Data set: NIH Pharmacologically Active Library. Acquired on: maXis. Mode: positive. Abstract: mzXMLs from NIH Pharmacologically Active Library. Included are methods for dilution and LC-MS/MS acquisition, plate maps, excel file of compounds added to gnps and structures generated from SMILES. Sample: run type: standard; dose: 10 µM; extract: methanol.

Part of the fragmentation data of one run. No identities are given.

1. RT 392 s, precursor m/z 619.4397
[186.949,3]
[220.990,3]
[233.984,3]
[240.963,9]
[242.955,5]
[243.119,4]
[331.160,4]
[396.194,3]
[431.778,3]
[537.392,3]
[577.340,8]
[578.334,4]
[580.342,4]
[619.436,100]

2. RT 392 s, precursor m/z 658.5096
[83.902,69]
[95.081,55]
[177.111,68]
[177.874,59]
[203.199,53]
[212.954,59]
[216.982,68]
[218.117,61]
[371.122,61]
[386.179,66]
[397.256,58]
[403.183,100]
[537.210,61]
[599.322,72]

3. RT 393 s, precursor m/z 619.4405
[85.026,4]
[164.939,4]
[208.988,3]
[216.977,5]
[234.992,4]
[240.956,8]
[243.153,3]
[254.931,3]
[292.347,3]
[409.142,9]
[437.238,4]
[537.399,7]
[577.340,5]
[619.436,100]

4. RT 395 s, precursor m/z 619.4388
[79.047,18]
[101.075,16]
[161.021,18]
[222.949,30]
[223.003,15]
[240.958,62]
[409.138,15]
[409.147,23]
[410.161,15]
[411.161,15]
[537.392,31]
[577.339,31]
[577.419,22]
[619.433,100]

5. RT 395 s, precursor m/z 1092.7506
[164.819,11]
[240.961,15]
[242.955,16]
[356.894,11]
[405.205,11]
[409.137,25]
[411.137,27]
[537.409,11]
[577.332,100]
[578.335,67]
[579.330,70]
[580.339,22]
[580.388,12]
[582.316,14]

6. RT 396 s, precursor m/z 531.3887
[104.998,10]
[143.016,10]
[144.015,4]
[144.961,7]
[183.080,3]
[198.974,7]
[216.984,3]
[218.990,4]
[234.991,5]
[253.000,4]
[310.255,3]
[349.186,6]
[385.167,9]
[531.385,100]

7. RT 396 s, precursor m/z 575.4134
[186.954,9]
[196.952,8]
[240.956,9]
[242.955,6]
[283.171,6]
[402.949,10]
[409.147,10]
[410.165,9]
[435.254,6]
[445.512,6]
[455.359,7]
[539.797,8]
[571.005,7]
[575.411,100]

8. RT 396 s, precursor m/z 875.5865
[143.012,11]
[189.127,22]
[216.975,11]
[224.883,10]
[226.955,11]
[353.866,10]
[361.178,45]
[362.187,38]
[537.393,100]
[538.396,30]
[539.378,16]
[539.415,18]
[588.168,13]
[854.525,11]

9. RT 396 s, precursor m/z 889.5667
[60.085,9]
[369.192,8]
[373.232,9]
[374.319,9]
[375.248,13]
[375.321,8]
[377.265,10]
[385.155,8]
[512.363,8]
[523.414,10]
[537.398,100]
[538.400,23]
[539.392,12]
[633.499,11]

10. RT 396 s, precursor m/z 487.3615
[109.104,6]
[219.050,5]
[305.158,6]
[310.206,6]
[315.815,10]
[327.174,6]
[334.938,6]
[390.828,8]
[410.806,7]
[428.451,8]
[431.236,6]
[443.377,7]
[485.338,10]
[487.360,100]

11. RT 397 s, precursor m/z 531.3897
[101.123,7]
[115.024,10]
[119.016,8]
[143.017,20]
[144.015,12]
[163.022,7]
[215.120,8]
[246.076,9]
[252.996,11]
[304.015,8]
[382.675,7]
[385.166,28]
[386.164,9]
[531.385,100]

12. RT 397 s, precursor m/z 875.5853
[133.001,17]
[135.953,16]
[216.820,15]
[264.887,15]
[360.214,17]
[361.177,71]
[362.185,21]
[363.187,21]
[537.393,100]
[538.399,48]
[539.377,31]
[592.321,16]
[634.331,15]
[757.968,20]

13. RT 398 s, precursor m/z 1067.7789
[159.079,21]
[313.164,22]
[387.812,22]
[433.823,20]
[473.319,20]
[534.377,25]
[537.312,22]
[537.389,55]
[538.402,32]
[551.358,22]
[553.370,100]
[554.375,50]
[555.368,29]
[698.691,22]

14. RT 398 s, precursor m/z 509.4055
[107.052,40]
[113.060,47]
[117.091,52]
[120.058,54]
[121.105,38]
[136.069,47]
[185.916,60]
[247.233,39]
[313.305,42]
[353.174,53]
[394.061,48]
[449.259,42]
[507.231,39]
[507.324,100]

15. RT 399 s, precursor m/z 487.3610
[82.895,3]
[110.000,3]
[123.120,3]
[155.039,4]
[174.022,4]
[185.076,5]
[232.968,3]
[275.226,4]
[277.141,3]
[305.160,11]
[309.186,5]
[373.984,4]
[448.361,3]
[487.357,100]

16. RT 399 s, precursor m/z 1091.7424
[170.026,7]
[222.941,6]
[240.959,25]
[242.955,12]
[307.722,5]
[409.144,26]
[411.143,12]
[537.379,6]
[577.330,100]
[578.336,32]
[578.454,6]
[579.333,39]
[580.330,10]
[581.314,8]

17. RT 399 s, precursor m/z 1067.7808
[160.985,21]
[184.889,20]
[263.206,29]
[324.813,22]
[461.555,20]
[537.385,57]
[538.394,26]
[539.392,29]
[551.386,37]
[552.915,21]
[553.376,100]
[554.365,41]
[555.369,25]
[555.469,29]

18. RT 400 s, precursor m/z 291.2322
[95.052,16]
[119.083,19]
[122.091,15]
[148.068,20]
[150.950,15]
[161.100,19]
[163.106,17]
[177.124,14]
[179.109,100]
[180.112,16]
[181.109,16]
[234.148,14]
[247.061,14]
[275.163,14]

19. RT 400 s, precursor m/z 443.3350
[109.893,7]
[144.963,6]
[145.044,7]
[213.058,5]
[216.985,10]
[219.003,5]
[243.138,5]
[257.253,7]
[261.125,6]
[274.731,7]
[359.236,6]
[366.047,6]
[403.174,6]
[443.330,100]

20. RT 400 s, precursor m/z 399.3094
[102.090,12]
[175.011,9]
[227.787,8]
[233.157,8]
[245.165,8]
[277.098,11]
[294.871,9]
[295.811,10]
[313.118,8]
[337.277,9]
[374.230,8]
[396.451,10]
[397.232,9]
[399.306,100]

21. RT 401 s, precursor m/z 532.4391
[104.997,43]
[115.021,37]
[142.101,30]
[143.017,100]
[144.020,27]
[216.982,52]
[234.997,29]
[271.147,48]
[357.364,35]
[385.159,66]
[385.187,26]
[386.169,33]
[401.292,30]
[403.183,41]

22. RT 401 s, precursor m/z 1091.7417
[120.926,10]
[240.961,34]
[242.957,8]
[409.142,37]
[411.152,27]
[433.769,8]
[543.869,7]
[576.764,9]
[577.330,100]
[578.330,34]
[579.333,61]
[579.934,7]
[580.287,8]
[580.331,11]

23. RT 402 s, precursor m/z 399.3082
[109.917,7]
[117.902,10]
[119.088,7]
[138.816,9]
[147.067,8]
[153.126,8]
[188.987,10]
[240.825,9]
[254.150,8]
[309.179,7]
[313.305,9]
[356.300,8]
[357.219,8]
[399.307,100]

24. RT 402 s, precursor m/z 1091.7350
[168.939,12]
[190.918,8]
[240.957,19]
[242.956,13]
[409.148,28]
[409.206,8]
[411.139,20]
[537.399,15]
[574.343,8]
[577.333,100]
[578.335,40]
[579.328,59]
[580.341,19]
[581.328,10]

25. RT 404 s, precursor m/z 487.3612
[106.051,17]
[107.074,16]
[124.071,22]
[191.185,14]
[201.091,18]
[203.182,17]
[205.187,16]
[213.033,14]
[249.303,13]
[263.086,14]
[302.182,14]
[368.034,14]
[485.392,14]
[487.359,100]

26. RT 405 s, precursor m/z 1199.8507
[263.833,5]
[324.361,5]
[336.758,7]
[460.466,6]
[537.326,6]
[537.396,100]
[538.406,39]
[539.397,18]
[540.401,7]
[685.425,17]
[687.428,9]
[690.257,8]
[690.296,9]
[1196.112,5]

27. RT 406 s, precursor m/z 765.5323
[161.132,7]
[247.096,9]
[247.130,7]
[249.147,12]
[250.111,8]
[320.270,8]
[387.197,8]
[498.483,10]
[537.395,19]
[543.081,8]
[693.451,8]
[711.088,7]
[757.865,8]
[765.531,100]

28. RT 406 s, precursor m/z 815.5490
[89.010,21]
[143.014,19]
[274.807,22]
[298.199,21]
[300.103,25]
[305.133,20]
[313.165,22]
[406.485,20]
[532.998,20]
[536.274,20]
[536.925,23]
[537.391,100]
[538.397,62]
[540.418,22]

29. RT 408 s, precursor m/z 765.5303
[132.893,38]
[201.006,24]
[208.169,30]
[216.978,30]
[219.130,27]
[238.017,24]
[249.105,28]
[268.271,29]
[405.086,26]
[405.214,27]
[430.278,29]
[450.294,24]
[537.393,56]
[765.536,100]

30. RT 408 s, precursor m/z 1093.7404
[226.261,9]
[240.957,30]
[242.958,15]
[407.199,9]
[409.146,61]
[410.144,12]
[411.147,24]
[521.545,9]
[528.550,9]
[577.333,100]
[578.339,43]
[579.331,54]
[580.326,16]
[581.339,10]

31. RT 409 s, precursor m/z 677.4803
[148.990,5]
[162.942,5]
[202.992,5]
[216.987,6]
[292.688,6]
[381.139,5]
[437.196,5]
[481.288,6]
[537.402,14]
[589.428,5]
[600.361,5]
[634.311,5]
[646.723,5]
[677.479,100]

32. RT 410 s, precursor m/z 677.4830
[95.087,7]
[252.958,6]
[426.220,6]
[455.379,5]
[467.233,5]
[537.398,8]
[538.384,7]
[539.394,8]
[540.393,6]
[623.360,6]
[632.737,6]
[634.325,6]
[657.451,7]
[677.478,100]

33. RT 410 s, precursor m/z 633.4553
[159.114,6]
[182.986,5]
[404.148,6]
[476.929,6]
[481.215,5]
[499.803,6]
[537.390,6]
[561.551,5]
[593.639,5]
[599.858,5]
[617.718,6]
[630.711,6]
[631.361,5]
[633.452,100]

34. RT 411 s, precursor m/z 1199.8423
[220.926,4]
[222.831,5]
[414.213,4]
[536.006,4]
[537.394,100]
[538.398,31]
[538.456,4]
[539.392,6]
[539.404,13]
[663.840,4]
[685.431,18]
[686.430,5]
[703.491,4]
[779.394,4]

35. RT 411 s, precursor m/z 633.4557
[143.014,3]
[205.930,3]
[223.931,4]
[249.957,4]
[297.752,3]
[337.189,3]
[376.297,3]
[429.287,4]
[437.232,3]
[450.293,3]
[495.333,3]
[519.651,3]
[598.859,3]
[633.454,100]

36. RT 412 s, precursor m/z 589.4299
[182.948,5]
[192.034,5]
[233.013,5]
[311.293,7]
[349.190,6]
[385.171,5]
[393.207,6]
[414.927,5]
[508.267,5]
[516.000,5]
[544.691,7]
[582.216,7]
[587.402,5]
[589.426,100]

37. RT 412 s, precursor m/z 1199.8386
[219.177,5]
[281.933,4]
[291.867,4]
[352.897,5]
[537.391,100]
[538.393,28]
[539.384,5]
[539.391,8]
[540.381,6]
[607.369,6]
[685.420,13]
[686.444,10]
[902.594,4]
[921.575,4]

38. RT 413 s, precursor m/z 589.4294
[124.118,4]
[133.084,5]
[189.039,3]
[230.970,4]
[255.211,4]
[323.673,4]
[363.953,4]
[393.141,4]
[393.210,4]
[450.978,4]
[467.669,5]
[487.330,6]
[567.534,3]
[589.428,100]

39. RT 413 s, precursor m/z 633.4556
[116.107,8]
[122.099,8]
[144.968,12]
[189.927,12]
[192.196,9]
[231.948,9]
[232.947,9]
[236.946,8]
[331.849,9]
[385.167,13]
[450.800,9]
[458.482,9]
[538.392,10]
[633.454,100]

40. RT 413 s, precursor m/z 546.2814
[47.933,42]
[117.070,72]
[135.117,42]
[219.140,57]
[220.020,42]
[220.166,49]
[221.182,47]
[267.179,59]
[318.168,41]
[338.251,100]
[339.254,50]
[500.273,95]
[501.272,55]
[543.470,45]

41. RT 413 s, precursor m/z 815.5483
[177.129,19]
[202.134,19]
[219.175,18]
[241.008,17]
[284.180,18]
[415.016,16]
[416.229,19]
[477.199,16]
[497.284,20]
[537.391,100]
[538.390,44]
[539.405,32]
[541.401,19]
[722.518,19]

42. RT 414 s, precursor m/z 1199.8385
[115.850,7]
[182.937,7]
[404.981,6]
[431.232,7]
[467.170,6]
[536.881,7]
[537.391,100]
[538.253,6]
[538.394,49]
[539.404,16]
[685.428,27]
[686.430,23]
[689.261,11]
[904.462,6]

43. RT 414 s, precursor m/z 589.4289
[131.085,10]
[214.117,9]
[220.972,11]
[222.976,9]
[273.206,10]
[289.147,11]
[424.878,14]
[451.473,10]
[473.809,10]
[483.358,11]
[485.259,11]
[525.187,10]
[587.680,11]
[589.428,100]

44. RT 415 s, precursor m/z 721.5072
[163.048,49]
[164.936,47]
[166.163,43]
[197.075,47]
[251.855,42]
[322.915,34]
[490.812,42]
[531.230,36]
[537.411,47]
[537.446,42]
[539.404,36]
[678.329,39]
[685.436,45]
[721.504,100]

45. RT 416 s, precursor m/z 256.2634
[102.092,35]
[116.103,52]
[117.065,31]
[122.064,31]
[130.066,32]
[171.103,58]
[173.115,39]
[174.096,33]
[186.179,29]
[187.101,35]
[199.134,29]
[216.129,40]
[241.181,35]
[256.262,100]

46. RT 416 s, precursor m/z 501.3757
[129.067,7]
[132.085,6]
[133.847,5]
[149.136,6]
[162.139,6]
[164.931,6]
[267.821,5]
[295.271,6]
[305.153,6]
[356.984,7]
[379.167,6]
[405.210,6]
[423.038,6]
[501.374,100]

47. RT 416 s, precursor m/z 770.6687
[111.853,25]
[124.040,21]
[143.015,100]
[144.019,35]
[145.011,18]
[161.028,17]
[175.108,16]
[179.007,16]
[256.262,48]
[258.839,17]
[329.213,27]
[366.097,23]
[431.075,19]
[537.390,20]

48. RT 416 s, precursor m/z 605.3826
[131.909,24]
[191.072,24]
[248.998,28]
[252.955,26]
[335.146,22]
[353.174,27]
[403.149,28]
[517.394,22]
[537.388,100]
[538.392,27]
[539.394,27]
[540.389,23]
[602.347,27]
[605.377,26]

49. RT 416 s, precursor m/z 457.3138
[110.021,75]
[121.103,86]
[149.111,75]
[187.153,91]
[217.075,70]
[218.088,75]
[233.229,86]
[256.067,70]
[285.258,82]
[355.275,77]
[363.292,88]
[386.888,86]
[407.384,77]
[443.301,100]

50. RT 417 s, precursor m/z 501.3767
[111.115,8]
[159.077,7]
[185.135,8]
[191.943,8]
[257.228,6]
[296.031,7]
[298.223,9]
[305.160,11]
[348.191,6]
[443.243,7]
[447.371,6]
[493.209,9]
[498.088,8]
[501.376,100]

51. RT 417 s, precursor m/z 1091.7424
[240.957,17]
[242.856,6]
[242.955,14]
[321.710,6]
[409.145,28]
[410.148,11]
[411.147,21]
[412.161,6]
[537.463,6]
[563.539,7]
[577.333,100]
[578.337,19]
[579.331,74]
[580.329,19]

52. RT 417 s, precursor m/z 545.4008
[101.063,48]
[160.963,39]
[162.932,60]
[166.923,55]
[175.108,40]
[180.946,56]
[188.954,40]
[217.266,46]
[235.019,39]
[247.008,40]
[249.976,41]
[275.031,39]
[331.104,78]
[545.401,100]

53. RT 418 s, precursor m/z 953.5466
[107.046,50]
[143.059,43]
[163.112,69]
[205.117,49]
[267.121,53]
[293.216,37]
[441.284,39]
[450.800,46]
[537.394,94]
[538.407,40]
[563.230,100]
[619.317,44]
[675.355,55]
[676.338,41]

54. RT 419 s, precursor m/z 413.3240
[133.095,11]
[161.132,11]
[224.137,12]
[226.153,12]
[236.989,15]
[242.134,11]
[256.166,13]
[279.096,11]
[304.272,10]
[371.364,10]
[397.379,11]
[411.141,10]
[411.399,11]
[413.324,100]

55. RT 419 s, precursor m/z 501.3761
[95.079,43]
[121.101,34]
[131.087,37]
[133.063,39]
[135.001,32]
[147.118,56]
[163.154,44]
[171.110,40]
[184.889,45]
[191.182,31]
[254.090,34]
[385.179,35]
[499.328,55]
[501.375,100]

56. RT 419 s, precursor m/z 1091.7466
[240.955,27]
[242.953,10]
[409.140,36]
[411.143,17]
[533.094,6]
[573.671,7]
[577.332,100]
[577.405,8]
[578.157,7]
[578.334,33]
[579.331,64]
[580.329,19]
[581.326,6]
[601.805,7]

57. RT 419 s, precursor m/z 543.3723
[92.912,50]
[118.925,71]
[162.937,100]
[177.948,46]
[180.949,76]
[197.055,51]
[216.987,60]
[218.970,49]
[287.052,47]
[303.096,45]
[321.939,45]
[331.098,62]
[505.498,44]
[540.398,88]

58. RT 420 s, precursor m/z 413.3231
[72.959,12]
[95.060,8]
[121.096,9]
[131.082,11]
[146.096,8]
[175.093,10]
[183.015,9]
[216.990,9]
[238.158,8]
[299.258,10]
[314.056,8]
[370.773,8]
[407.826,13]
[413.322,100]

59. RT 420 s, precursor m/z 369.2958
[177.042,20]
[198.133,14]
[213.030,26]
[233.077,18]
[256.261,47]
[268.019,20]
[273.048,26]
[309.134,17]
[312.324,31]
[313.168,25]
[317.189,15]
[326.185,16]
[340.340,23]
[369.294,100]

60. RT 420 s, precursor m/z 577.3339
[90.063,41]
[147.111,44]
[168.932,41]
[178.204,45]
[180.937,41]
[212.165,55]
[240.960,42]
[242.954,100]
[251.091,42]
[335.095,55]
[345.170,44]
[409.148,75]
[411.153,53]
[484.272,46]

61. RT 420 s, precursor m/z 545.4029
[147.120,7]
[149.131,7]
[168.046,7]
[190.959,15]
[192.931,9]
[193.067,7]
[233.012,10]
[234.951,12]
[249.973,7]
[263.183,9]
[332.103,7]
[421.137,8]
[517.267,8]
[545.403,100]

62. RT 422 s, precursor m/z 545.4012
[97.103,18]
[162.937,23]
[162.976,17]
[164.929,16]
[180.941,22]
[215.176,16]
[218.979,26]
[234.954,23]
[282.147,19]
[331.106,18]
[421.165,17]
[492.347,17]
[523.333,19]
[545.398,100]

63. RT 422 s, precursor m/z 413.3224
[111.063,82]
[119.081,82]
[149.135,62]
[159.122,59]
[189.168,63]
[202.156,62]
[226.036,60]
[234.992,60]
[252.174,56]
[266.861,65]
[352.265,54]
[366.403,68]
[378.404,100]
[394.191,72]

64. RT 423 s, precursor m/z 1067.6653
[334.759,4]
[419.184,4]
[484.881,4]
[534.390,4]
[537.383,14]
[543.358,5]
[551.407,6]
[553.252,100]
[553.370,15]
[554.259,39]
[554.364,6]
[554.423,7]
[555.260,16]
[555.367,4]

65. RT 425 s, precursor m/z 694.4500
[113.134,7]
[118.091,7]
[135.119,7]
[144.078,7]
[312.306,9]
[446.252,7]
[537.402,9]
[547.021,9]
[629.323,7]
[657.569,10]
[691.457,12]
[691.581,8]
[692.460,9]
[694.445,100]

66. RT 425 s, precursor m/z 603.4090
[159.100,34]
[203.069,32]
[220.966,31]
[234.999,30]
[287.201,31]
[379.342,32]
[531.528,29]
[537.390,47]
[538.391,45]
[538.412,44]
[539.402,34]
[600.458,30]
[601.531,29]
[603.403,100]

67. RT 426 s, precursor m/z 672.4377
[102.066,6]
[142.988,5]
[144.072,5]
[166.091,5]
[195.937,5]
[223.937,5]
[470.384,6]
[535.671,5]
[537.384,7]
[538.385,5]
[538.417,6]
[653.421,5]
[670.452,5]
[672.435,100]

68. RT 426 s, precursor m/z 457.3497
[102.987,44]
[133.100,28]
[135.124,37]
[142.068,31]
[145.049,30]
[171.120,26]
[219.209,32]
[222.968,29]
[226.120,34]
[228.076,37]
[239.148,25]
[253.202,41]
[291.185,28]
[457.349,100]

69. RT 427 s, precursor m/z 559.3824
[89.068,19]
[105.067,18]
[200.975,18]
[254.877,19]
[287.153,18]
[292.177,17]
[362.230,20]
[368.217,17]
[376.301,18]
[378.319,18]
[382.122,21]
[428.084,18]
[556.478,19]
[559.375,100]

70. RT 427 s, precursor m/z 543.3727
[128.999,49]
[137.100,42]
[153.018,41]
[162.088,47]
[162.935,79]
[163.149,41]
[216.981,43]
[222.988,93]
[230.997,64]
[234.944,46]
[273.048,42]
[329.098,69]
[405.163,46]
[540.392,100]

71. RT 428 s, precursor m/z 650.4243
[120.036,42]
[134.091,44]
[134.999,49]
[138.092,49]
[177.103,54]
[236.052,63]
[331.171,54]
[333.195,44]
[379.008,54]
[527.374,52]
[537.396,100]
[629.318,52]
[632.773,42]
[648.445,41]

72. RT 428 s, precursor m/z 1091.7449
[143.015,11]
[221.223,7]
[240.959,23]
[242.957,18]
[265.957,7]
[278.900,7]
[409.143,50]
[410.156,21]
[411.147,28]
[512.791,7]
[577.329,100]
[578.329,36]
[579.331,46]
[580.331,12]

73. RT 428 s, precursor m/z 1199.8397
[219.177,4]
[434.719,3]
[537.394,100]
[537.510,4]
[538.399,55]
[539.397,10]
[540.404,3]
[683.341,3]
[685.430,21]
[686.424,6]
[690.268,3]
[690.320,3]
[921.613,4]
[1123.698,3]

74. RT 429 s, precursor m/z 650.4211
[317.246,17]
[385.171,17]
[422.158,24]
[489.305,18]
[537.399,27]
[601.156,17]
[602.479,17]
[604.435,17]
[606.898,18]
[609.520,17]
[647.433,28]
[647.897,20]
[648.434,24]
[650.420,100]

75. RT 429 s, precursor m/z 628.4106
[95.931,9]
[107.085,7]
[119.077,7]
[144.085,10]
[166.089,9]
[187.927,8]
[203.131,7]
[231.942,7]
[378.214,8]
[403.225,7]
[490.230,7]
[541.416,7]
[608.562,7]
[628.408,100]

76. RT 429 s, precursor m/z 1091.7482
[143.019,8]
[240.960,19]
[241.965,10]
[242.955,27]
[409.143,36]
[410.155,14]
[411.147,18]
[512.187,8]
[537.398,12]
[577.333,100]
[578.337,37]
[579.337,42]
[579.491,8]
[580.335,16]

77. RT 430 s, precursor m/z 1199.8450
[336.090,3]
[380.276,4]
[424.177,3]
[450.348,3]
[537.395,100]
[538.396,36]
[538.495,4]
[539.396,6]
[540.385,8]
[685.433,19]
[686.445,8]
[687.428,3]
[766.733,3]
[1095.284,3]

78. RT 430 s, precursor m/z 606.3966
[252.980,7]
[283.134,7]
[301.224,7]
[325.254,7]
[343.350,7]
[365.016,7]
[399.783,7]
[402.374,8]
[537.394,18]
[543.395,10]
[603.395,13]
[604.402,10]
[604.437,8]
[606.389,100]

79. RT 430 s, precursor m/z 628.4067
[133.088,15]
[161.028,16]
[197.120,17]
[202.950,20]
[204.079,18]
[219.967,13]
[231.945,22]
[240.961,15]
[270.885,14]
[318.101,13]
[541.727,15]
[543.126,14]
[625.634,16]
[628.404,100]

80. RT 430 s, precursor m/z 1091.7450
[151.150,7]
[212.797,6]
[240.954,13]
[242.957,14]
[396.939,6]
[409.147,24]
[410.149,17]
[411.139,20]
[484.561,6]
[537.391,12]
[577.329,100]
[578.334,33]
[579.327,40]
[580.331,25]

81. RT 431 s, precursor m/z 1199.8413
[203.094,2]
[433.040,2]
[455.206,2]
[536.809,3]
[537.393,100]
[538.297,2]
[538.394,30]
[539.396,10]
[540.387,4]
[566.614,2]
[685.436,15]
[686.440,4]
[689.285,3]
[922.574,2]

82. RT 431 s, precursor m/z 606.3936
[133.086,10]
[142.168,10]
[185.000,11]
[186.976,10]
[234.919,10]
[331.160,10]
[374.758,10]
[385.190,11]
[394.271,10]
[537.252,13]
[537.399,49]
[538.385,20]
[538.408,14]
[606.388,100]

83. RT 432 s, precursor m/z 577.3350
[67.960,20]
[168.939,33]
[170.935,18]
[240.959,100]
[241.958,29]
[242.956,20]
[243.953,21]
[310.188,21]
[331.236,18]
[409.139,31]
[410.150,19]
[411.139,23]
[420.230,22]
[577.332,35]

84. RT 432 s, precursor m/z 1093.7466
[240.955,49]
[242.956,42]
[395.303,11]
[409.146,55]
[410.150,13]
[411.147,21]
[412.146,23]
[537.389,12]
[577.333,100]
[578.335,36]
[579.333,78]
[580.340,26]
[580.381,20]
[581.341,13]

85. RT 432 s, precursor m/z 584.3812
[133.089,6]
[141.119,6]
[144.073,6]
[155.180,6]
[175.145,12]
[257.135,6]
[287.154,10]
[303.210,6]
[354.271,6]
[497.315,6]
[539.025,6]
[545.379,7]
[582.380,9]
[584.379,100]

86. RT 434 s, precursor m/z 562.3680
[122.064,8]
[133.091,9]
[144.087,9]
[166.089,10]
[199.112,7]
[221.146,9]
[277.168,7]
[385.179,7]
[468.370,7]
[471.200,9]
[537.349,7]
[548.493,7]
[559.395,8]
[562.368,100]

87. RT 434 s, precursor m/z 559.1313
[110.056,27]
[238.081,32]
[268.991,31]
[301.065,29]
[302.092,28]
[309.145,30]
[517.380,35]
[518.391,28]
[538.512,28]
[556.338,26]
[556.816,28]
[557.277,26]
[557.436,36]
[559.135,100]

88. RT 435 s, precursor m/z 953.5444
[107.046,53]
[149.056,45]
[163.113,100]
[179.057,30]
[205.122,54]
[281.325,34]
[415.161,41]
[537.384,37]
[563.230,65]
[564.229,60]
[619.294,57]
[675.349,77]
[676.377,49]
[768.340,43]

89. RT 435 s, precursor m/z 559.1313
[208.094,29]
[209.021,32]
[226.045,28]
[227.042,26]
[269.006,30]
[271.150,28]
[283.050,26]
[292.909,27]
[357.062,30]
[399.222,27]
[490.415,32]
[519.819,34]
[521.427,30]
[559.127,100]

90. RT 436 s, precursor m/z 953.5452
[86.092,31]
[107.050,30]
[149.059,39]
[163.053,33]
[163.113,57]
[164.116,36]
[537.392,91]
[538.393,59]
[540.407,30]
[563.005,32]
[563.222,100]
[564.227,41]
[675.365,43]
[731.418,30]

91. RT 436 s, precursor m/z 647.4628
[116.101,15]
[121.013,15]
[130.170,21]
[132.064,15]
[239.179,18]
[316.201,19]
[431.757,16]
[507.316,16]
[516.788,16]
[537.408,31]
[602.513,17]
[603.398,18]
[605.355,16]
[647.466,100]
